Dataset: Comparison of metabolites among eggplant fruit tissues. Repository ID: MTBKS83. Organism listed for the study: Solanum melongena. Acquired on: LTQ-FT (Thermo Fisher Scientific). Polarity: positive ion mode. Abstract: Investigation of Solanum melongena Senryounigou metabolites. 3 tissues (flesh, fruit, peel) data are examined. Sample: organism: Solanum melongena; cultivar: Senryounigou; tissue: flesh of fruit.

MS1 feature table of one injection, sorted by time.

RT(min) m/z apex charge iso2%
28.80 198.185 9.0e2 - -
28.80 189.015 7.7e2 - -
28.80 625.292 7.1e2 - -
28.84 524.363 2.6e3 - -
28.84 580.333 2.2e3 - -
28.84 482.314 5.4e2 - -
28.89 376.048 1.7e3 - -
28.89 568.339 7.9e2 - -
28.93 680.328 1.5e3 - -
28.93 1494.831 1.3e3 - -
28.93 1124.554 1.0e3 - -
28.93 262.185 8.9e2 - -
28.93 1118.857 8.7e2 - -
28.97 524.391 2.9e3 - -
29.01 266.233 1.5e3 - -
29.01 1119.861 1.1e3 - -
29.06 1123.704 2.9e3 - -
29.06 1120.670 6.9e2 - -
29.06 266.237 6.5e2 - -
29.10 376.019 2.1e3 - -
29.10 249.206 1.6e3 - -
29.10 304.641 1.5e3 - -
29.10 377.043 9.3e2 - -
29.10 568.314 6.5e2 - -
29.15 610.299 1.4e3 - -
29.15 1123.730 1.3e3 - -
29.15 262.183 1.0e3 - -
29.15 189.015 8.9e2 - -
29.15 715.522 8.0e2 - -
29.15 1125.711 7.7e2 - -
29.15 610.323 5.8e2 - -
29.15 469.346 5.3e2 - -
29.19 236.185 1.9e3 - -
29.19 1102.788 1.6e3 - -
29.19 1119.641 1.4e3 - -
29.19 405.197 1.2e3 - -
29.19 1140.566 8.8e2 - -
29.19 235.191 6.3e2 - -
29.23 1102.749 1.9e3 - -
29.23 1140.617 1.1e3 - -
